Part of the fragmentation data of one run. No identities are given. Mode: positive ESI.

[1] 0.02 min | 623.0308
strong (>30%): 623.0320 540.0067 477.9908 558.0176
medium (5-30%): 475.9928 393.9716 455.9877 415.9712 541.0123 413.9757 331.9533 351.9607 289.9425 457.9846 478.9785 287.9484 559.0192
weak (<5%): 274.9343

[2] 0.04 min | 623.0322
strong (>30%): 623.0327 540.0075 477.9893 558.0156
medium (5-30%): 393.9712 475.9922 455.9873 413.9750 541.0093 415.9717 331.9544 351.9617 287.9456 289.9435 353.9541 559.0195
weak (<5%): 457.9811 329.9573

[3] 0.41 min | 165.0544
strong (>30%): 120.0799 103.0530
medium (5-30%): 104.0581 121.0797 119.0717 95.0486
weak (<5%): 107.0478 120.0451 123.0411 119.0569 161.0251 102.9915 104.0396 147.0009 121.0514

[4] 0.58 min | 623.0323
strong (>30%): 623.0311 540.0040 477.9890 558.0170
medium (5-30%): 475.9950 393.9726 455.9866 413.9763 415.9730 541.0069 331.9532 351.9580 289.9422 559.0236 353.9588 395.9658 373.9642 292.9230

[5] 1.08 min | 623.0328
strong (>30%): 623.0324 540.0042 477.9882 558.0162
medium (5-30%): 393.9683 475.9945 455.9874 413.9746 415.9695 541.0097 351.9585 331.9542 457.9851 289.9442 353.9565 291.9365 373.9642 269.9355

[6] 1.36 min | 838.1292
strong (>30%): 622.0284
medium (5-30%): 217.0973 144.0768 623.0452 213.0862 218.0979 420.1403 413.2500 643.9754 131.0654 606.8079 621.6897 312.1064
weak (<5%): 193.0391

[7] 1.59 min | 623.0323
strong (>30%): 540.0071 623.0318 477.9885 558.0204
medium (5-30%): 455.9903 393.9677 475.9945 413.9753 331.9515 541.0112 415.9709 457.9852 351.9566 289.9413 125.9921 291.9383
weak (<5%): 373.9643 287.9471

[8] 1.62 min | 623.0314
strong (>30%): 540.0060 623.0320 477.9877 558.0182
medium (5-30%): 393.9700 455.9839 475.9916 413.9786 541.0081 415.9741 331.9539 351.9581 457.9731 289.9465 291.9392 333.9467 125.9905 395.9697

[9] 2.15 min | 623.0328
strong (>30%): 540.0069 623.0325 477.9897 558.0145
medium (5-30%): 393.9716 475.9932 455.9865 413.9788 415.9737 331.9529 541.0030 351.9606 289.9434 457.9872 269.9388
weak (<5%): 353.9565 478.9876 291.9441

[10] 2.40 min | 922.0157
strong (>30%): 922.0135
medium (5-30%): 134.0380 192.0740 220.0201 104.1082 484.0693

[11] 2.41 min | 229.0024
strong (>30%): 229.0011
medium (5-30%): 192.9789 210.9818 168.0696 114.0532 172.0014 211.9597 192.8912 211.9905 129.1068 180.9805 193.0773 219.9941

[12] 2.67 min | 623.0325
strong (>30%): 540.0076 623.0327 477.9882 558.0166
medium (5-30%): 475.9913 455.9861 393.9691 415.9692 413.9770 331.9547 351.9590 541.0074 289.9414 457.9859 353.9539 291.9412 478.9790 478.9989

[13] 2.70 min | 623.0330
strong (>30%): 540.0064 623.0329 477.9908 558.0148
medium (5-30%): 393.9684 475.9937 455.9851 413.9774 331.9520 541.0092 415.9694 351.9595 289.9477 457.9903 291.9400 353.9478 478.9821
weak (<5%): 395.9618

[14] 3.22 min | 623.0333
strong (>30%): 540.0057 623.0331 477.9899
medium (5-30%): 558.0142 393.9728 475.9935 455.9869 415.9698 413.9764 541.0060 331.9523 289.9430 457.9781 351.9588 353.9606 287.9507
weak (<5%): 478.9945 269.9375

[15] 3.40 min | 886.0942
strong (>30%): 265.0711 644.0126
medium (5-30%): 266.0639 243.0844 267.1134 431.2000 643.9157 518.2562 159.0646 243.1165 256.0554
weak (<5%): 161.0624 643.7983 263.1479 409.1295 283.0899 451.1257 455.2041

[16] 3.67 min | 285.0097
strong (>30%): 268.9790 285.0102
medium (5-30%): 269.9784 241.1177 267.0026 270.9724 270.9545 268.9306 250.9659 271.9615 251.9736 267.9994 258.9469 283.1513 186.1474 183.0792 197.0672
weak (<5%): 254.1702

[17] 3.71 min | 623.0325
strong (>30%): 540.0051 623.0312 477.9899 558.0123
medium (5-30%): 393.9723 475.9937 455.9850 413.9773 415.9734 541.0070 351.9592 331.9541 457.9761 353.9555 289.9397 287.9472 478.9913
weak (<5%): 333.9517

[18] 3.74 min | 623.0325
strong (>30%): 540.0063 623.0309 477.9885 558.0171
medium (5-30%): 393.9682 475.9952 455.9826 415.9716 413.9772 331.9529 541.0083 351.9568 289.9439 287.9492 353.9589 457.9819 478.9909 329.9553

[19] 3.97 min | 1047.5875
strong (>30%): 460.2508 514.2812 532.2938 478.2615 496.2692 335.2337 461.2529
medium (5-30%): 497.2770 515.2870 479.2640 533.2979 462.2609 516.2886 336.2370 498.2810 480.2639 534.2882 536.2652

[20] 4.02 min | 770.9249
strong (>30%): 496.2726 514.2822 335.2371 460.2527 497.2770
medium (5-30%): 478.2621 515.2886 498.2746 461.2534 336.2391 208.0629 353.2439 479.2491 371.2534
weak (<5%): 516.2834 378.1680 335.1833 480.2567

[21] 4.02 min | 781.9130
strong (>30%): 496.2668 536.2670 514.2843 478.2625 460.2473
medium (5-30%): 537.2774 335.2384 497.2732 429.2612 411.2473 461.2541 479.2653 208.0636 336.2434 498.2668 533.2955 538.2799 518.2537

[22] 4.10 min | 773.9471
strong (>30%): 462.2661 516.2977 463.2690
medium (5-30%): 498.2873 337.2515 208.0636 480.2767 517.3008 464.2674 499.2906 338.2548 481.2811
weak (<5%): 518.2985 500.2877 126.0216 465.2700 482.2785 209.0683

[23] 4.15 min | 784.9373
strong (>30%): 538.2802 462.2663 516.2984 539.2851
medium (5-30%): 463.2665 337.2520 498.2894 520.2679 208.0634 480.2780 517.2998 540.2799 502.2600 431.2750 413.2646 464.2628 499.2929 148.0042

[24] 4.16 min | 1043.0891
strong (>30%): 538.2799 516.2996 462.2661 539.2821
medium (5-30%): 1031.6021 498.2891 517.3013 1032.5986 480.2787 463.2721 540.2837 518.2971 1033.5802 499.2898 520.2662
weak (<5%): 481.2740 464.2677 208.0635

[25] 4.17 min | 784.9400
strong (>30%): 462.2655 538.2799 516.2986 463.2706 539.2844
medium (5-30%): 337.2507 208.0633 520.2701 498.2882 480.2777 517.3005 413.2648 540.2796 464.2663 148.0032 338.2568 502.2594 431.2750

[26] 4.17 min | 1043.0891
strong (>30%): 538.2808 516.2984 462.2654 539.2839
medium (5-30%): 498.2872 517.3032 1031.5995 480.2771 1032.5991 463.2728 518.2989 1033.5948 499.2870 540.2795 520.2718 481.2782
weak (<5%): 337.2496 928.5545

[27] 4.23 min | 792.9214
strong (>30%): 462.2670 463.2655 208.0654 337.2509
medium (5-30%): 538.2819 516.2988 498.2910 500.2147 338.2566 480.2812 464.2626 518.2215 560.2625 517.2993 539.2789 499.2825 481.2800
weak (<5%): 501.2087

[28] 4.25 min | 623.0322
strong (>30%): 540.0061 623.0336 477.9899 558.0177
medium (5-30%): 475.9930 393.9713 455.9877 413.9763 331.9526 541.0103 415.9709 351.9577 457.9819 289.9401 353.9535 395.9614 291.9372
weak (<5%): 478.9882

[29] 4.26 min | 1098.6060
strong (>30%): 462.2657 516.2982 463.2693
medium (5-30%): 498.2903 480.2767 517.3041 337.2504 208.0633 499.2892 464.2690 481.2803 338.2577
weak (<5%): 353.2440 518.2976 462.1385 500.2903 465.2708 1080.6125

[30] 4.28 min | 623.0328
strong (>30%): 540.0066 623.0327 477.9900 558.0184
medium (5-30%): 393.9691 475.9959 455.9862 413.9758 415.9718 331.9529 541.0084 351.9589 457.9847 289.9417 478.9874 269.9369
weak (<5%): 395.9686 287.9478

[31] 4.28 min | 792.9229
strong (>30%): 462.2661
medium (5-30%): 538.2840 337.2485 463.2667 208.0643 516.3004 498.2813 500.2176 480.2762 560.2634 518.2236 338.2582 464.2650 499.2874 517.2992
weak (<5%): 539.2858 501.2152 209.0654

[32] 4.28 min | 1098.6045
strong (>30%): 462.2677 516.2961
medium (5-30%): 498.2876 463.2607 337.2521 480.2760 517.3087 499.2946 481.2734 338.2542 462.1888 208.0641 464.2650
weak (<5%): 500.2877 463.1933 482.2690 517.2085 199.1516

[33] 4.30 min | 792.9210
strong (>30%): 462.2657 538.2772 208.0637 337.2507
medium (5-30%): 516.2947 498.2859 463.2708 500.2098 560.2665 539.2802 480.2763 464.2633 520.2742 517.2983 518.2234 499.2918 463.2053 481.2710

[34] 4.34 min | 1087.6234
strong (>30%): 462.2651 502.2959 574.3384 516.2941 520.3066 556.3271 538.3203 498.2881 500.2787 463.2741 518.2922
medium (5-30%): 480.2803 536.3024 554.3175 248.0968 337.2537 521.3126 503.2988

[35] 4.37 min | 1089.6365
strong (>30%): 520.3088 502.2975 462.2655 538.3195 556.3303 574.3403 503.3017
medium (5-30%): 521.3121 516.3002 539.3189 498.2868 463.2643 557.3325 596.3256 575.3430 480.2804 377.2798 522.3105

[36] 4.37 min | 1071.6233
strong (>30%): 520.3083 502.2959 538.3198 556.3276 521.3112 574.3411
medium (5-30%): 503.3019 462.2651 539.3218 557.3324 377.2849 575.3413 522.3083 504.2998 498.2901 337.2506 596.3240 516.3023

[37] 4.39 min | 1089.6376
strong (>30%): 520.3071 502.2975 538.3193 462.2657 556.3297 503.3035 521.3126
medium (5-30%): 574.3404 516.2972 557.3333 539.3206 498.2881 463.2698 480.2790 522.3058 337.2526 504.2962 575.3434

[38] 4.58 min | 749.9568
strong (>30%): 464.2811 465.2848
medium (5-30%): 482.2930 466.2826
weak (<5%): 483.2964 339.2673 201.1626 126.0217 215.1804 467.2839 208.0629 500.2952 484.2957 288.1265 321.2566 382.2059

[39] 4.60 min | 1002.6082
strong (>30%): 464.2816 465.2846
medium (5-30%): 482.2917 466.2822
weak (<5%): 483.2960 500.3030 339.2679 467.2840 484.2930 201.1629 208.0638 999.6061

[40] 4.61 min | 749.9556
strong (>30%): 464.2816 465.2842
medium (5-30%): 482.2926 466.2837
weak (<5%): 483.2947 339.2686 201.1653 500.3061 467.2845 208.0640 215.1820 321.2607 126.0205 340.2733

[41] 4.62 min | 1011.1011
strong (>30%): 464.2818 522.2859 482.2913 465.2859
medium (5-30%): 523.2868 516.3016 500.3040 483.2939 462.2663 498.2911 466.2834 504.2741 999.6093 524.2902 1000.6033 501.3108 480.2764
weak (<5%): 484.2921

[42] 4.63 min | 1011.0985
strong (>30%): 464.2808 522.2864 482.2917
medium (5-30%): 465.2838 523.2882 516.2982 462.2648 483.2990 500.3022 504.2726 466.2819 524.2894 999.6017 498.2934 480.2806
weak (<5%): 501.3073 1000.5981 522.1809

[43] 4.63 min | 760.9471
strong (>30%): 464.2808 522.2852 504.2751
medium (5-30%): 465.2860 486.2648 523.2885 482.2927 505.2790 466.2795 487.2623 524.2866 462.2669
weak (<5%): 483.2916 208.0634 339.2658 148.0046 500.3058 463.2758

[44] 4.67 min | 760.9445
strong (>30%): 464.2815 522.2843
medium (5-30%): 486.2656 465.2852 504.2730 523.2876 482.2914 487.2666 505.2779 466.2859 462.2675 524.2844 208.0662
weak (<5%): 483.3022 339.2690 522.1760 201.1581 337.2523

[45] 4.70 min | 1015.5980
strong (>30%): 462.2686 464.2820 516.2965
medium (5-30%): 208.0659 463.2682 337.2502 465.2844 498.2892 480.2750 248.0980 426.2986 504.3175 502.3028 482.2997 505.3192 466.2843 500.2744 338.2520

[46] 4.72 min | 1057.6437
strong (>30%): 504.3129 505.3161
medium (5-30%): 522.3234 558.3435 540.3342 523.3270 248.0945 506.3125 379.2981 464.2817
weak (<5%): 559.3492 250.1084 541.3375 524.3287 502.2979 520.3074 538.3166 380.3030

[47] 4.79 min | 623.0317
strong (>30%): 540.0066 623.0323 477.9906 558.0187
medium (5-30%): 475.9931 393.9700 455.9880 413.9772 415.9704 541.0082 331.9539 351.9587 457.9818 289.9437 287.9469 329.9575
weak (<5%): 373.9615 478.9796

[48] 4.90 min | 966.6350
strong (>30%): 504.3130 522.3224 505.3177
medium (5-30%): 523.3262 502.2968 379.2972 520.3079 506.3169 540.3335 524.3253
weak (<5%): 558.3464 521.3110 380.3030 503.3006 541.3384 250.1096 538.3181 126.0214

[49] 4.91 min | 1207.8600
strong (>30%): 373.2725 355.2613
medium (5-30%): 374.2753 817.5822 356.2657 818.5858 799.5698 391.2822 337.2520 800.5779
weak (<5%): 781.5590 375.2800 819.5884 782.5615 357.2668 392.2852 763.5530 338.2554

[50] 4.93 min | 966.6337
strong (>30%): 504.3133 522.3233 505.3166
medium (5-30%): 502.2953 523.3256 520.3080 379.2984 506.3181 503.2994 540.3351 558.3447 521.3067 524.3243
weak (<5%): 538.3173 250.1067 559.3354 541.3309 236.0560

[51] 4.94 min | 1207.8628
strong (>30%): 373.2721
medium (5-30%): 374.2763 355.2617 817.5878 356.2632 818.5782
weak (<5%): 799.5663 375.2801 391.2844 800.5402 781.5723 337.2357 782.5582 392.2867 338.2586 355.1994 819.5869 427.3123

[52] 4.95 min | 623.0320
strong (>30%): 623.0317 540.0054 477.9885 558.0152
medium (5-30%): 455.9912 475.9966 393.9688 413.9738 541.0113 331.9533 415.9714 351.9599 457.9802 602.0253 395.9708 289.9396 373.9625
weak (<5%): 559.0242

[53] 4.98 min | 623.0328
strong (>30%): 623.0316 540.0068 558.0156
medium (5-30%): 477.9891 475.9922 393.9708 455.9905 415.9748 413.9792 331.9528 541.0070 351.9580 289.9427 353.9565 478.9980 457.9850 290.9264
weak (<5%): 291.9348

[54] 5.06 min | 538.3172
strong (>30%): 126.0215 148.0042 184.0728 211.1480 484.2483 504.3152 502.2899 519.2889 253.1970 379.2914 520.2888 236.0558 213.1623 159.1145 397.3025 250.1174 201.1663 321.2578

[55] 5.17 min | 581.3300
strong (>30%): 355.2620 581.3246 148.0030 255.2128 526.2914
medium (5-30%): 356.2657 213.1657 254.2019 337.2504 527.2944 545.2835 544.3097 373.2651 563.3273 401.2805 253.1893 173.0502 256.2127

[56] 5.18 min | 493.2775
strong (>30%): 493.2735
medium (5-30%): 159.1115 475.2697 184.0759 95.0892 141.0181 245.0764 162.1361 351.1370 435.2817 475.2027
weak (<5%): 173.1301 435.1591 279.1261 228.1967 109.1072 199.0164 435.2477

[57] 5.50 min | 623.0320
strong (>30%): 540.0053 623.0289 477.9889 558.0140
medium (5-30%): 393.9695 475.9961 455.9840 331.9521 413.9756 415.9695 541.0123 289.9448 290.9264 457.9796 351.9573 287.9446 333.9518
weak (<5%): 559.0248

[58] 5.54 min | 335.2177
strong (>30%): 149.0586 150.0629 105.0329
medium (5-30%): 149.0311 250.1254 219.9932

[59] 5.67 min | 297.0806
strong (>30%): 283.0279 266.9979 225.0428
medium (5-30%): 284.0300 268.0000 285.0246 265.0211 226.0466 281.0454 282.0471 227.0250
weak (<5%): 248.9878 266.0197 268.9993 264.9938 247.0091 207.0317 109.0983

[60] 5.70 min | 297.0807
strong (>30%): 283.0294 266.9959 284.0282
medium (5-30%): 281.0495 225.0419 285.0190 268.9977 226.0485 282.0573 265.0165 267.9981 248.9604 228.9994 107.0841 227.0215 266.0297 212.1146
weak (<5%): 248.9893

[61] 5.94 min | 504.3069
strong (>30%): 238.1228 105.0334 184.0735
medium (5-30%): 224.1117 104.1050 256.1344 175.1496 124.9959 363.2819 117.0625 145.0920 135.1145 313.2826 239.1230 159.1153 213.1670 248.1020 215.1813

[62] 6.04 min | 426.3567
strong (>30%): 426.3595 144.1032
medium (5-30%): 135.1194 184.0725 145.0991 297.1956 367.2329 163.1562 367.2917 175.1360 315.1472 339.2189 216.9782 121.1023 283.1940 362.1650 208.0268 150.1370

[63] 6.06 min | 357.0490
strong (>30%): 342.9977
medium (5-30%): 343.9964 324.9826 344.9902 285.0029 325.9936 341.0173 303.0162 346.0090 269.9604 203.1829 255.1089 268.9617
weak (<5%): 355.2380 286.0096 342.0258 343.9579 271.1176

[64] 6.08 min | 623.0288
strong (>30%): 540.0070 623.0322 477.9888 558.0184
medium (5-30%): 475.9973 393.9708 455.9888 413.9691 541.0077 331.9466 415.9700 289.9393 287.9516 352.9468 395.9693 351.9595 478.9839 184.0734

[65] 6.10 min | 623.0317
strong (>30%): 540.0049 623.0331 477.9920 558.0140
medium (5-30%): 475.9939 455.9854 393.9708 331.9524 415.9710 541.0150 413.9734 351.9578 289.9409 457.9792 557.9470 184.0735 290.9290
weak (<5%): 373.9599

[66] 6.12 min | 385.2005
strong (>30%): 313.1804 385.2029 144.9918
medium (5-30%): 324.3258 184.0668 312.1728 314.1701 144.9612 263.1978 315.1763 201.1637 119.0861 257.2263 349.2676 229.1590 255.2784 245.0970 264.2142

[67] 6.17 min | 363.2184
strong (>30%): 105.0004
medium (5-30%): 184.0755 361.2338 106.9881
weak (<5%): 306.1483 106.0395 107.0904 190.9647 109.1006 201.1245 253.0575

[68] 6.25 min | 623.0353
strong (>30%): 540.0059 623.0331 477.9849 558.0130
medium (5-30%): 393.9708 475.9886 455.9867 331.9530 413.9772 415.9708 541.0156 351.9545 233.1878 395.9640 277.2142 289.9393 353.9553 457.9842

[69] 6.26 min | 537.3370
strong (>30%): 537.3364 184.0740
medium (5-30%): 104.1076 148.0004
weak (<5%): 258.1030 185.0761 184.0175 484.2382 140.0641 339.2911 508.4006 299.0462 210.0479 124.9973 465.2501 215.0740 271.1656 431.2958

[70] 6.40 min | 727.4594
strong (>30%): 727.4586
weak (<5%): 184.0726 133.0865

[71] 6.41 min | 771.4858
strong (>30%): 771.4862
weak (<5%): 133.0858

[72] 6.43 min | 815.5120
strong (>30%): 815.5118
weak (<5%): 184.0735 133.0859 247.2034 248.2067 292.2329

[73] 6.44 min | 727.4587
strong (>30%): 727.4594
weak (<5%): 184.0737

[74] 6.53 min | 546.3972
strong (>30%): 487.2782 247.2053 291.2294 184.0724 104.1057 165.0896
medium (5-30%): 341.3020 121.0645 133.0840 488.2852 146.9801 209.1174 147.0790 248.2085 292.2348 149.0973 177.1135 403.2375

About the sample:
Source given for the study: animalia
Acquired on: maXis
Preparation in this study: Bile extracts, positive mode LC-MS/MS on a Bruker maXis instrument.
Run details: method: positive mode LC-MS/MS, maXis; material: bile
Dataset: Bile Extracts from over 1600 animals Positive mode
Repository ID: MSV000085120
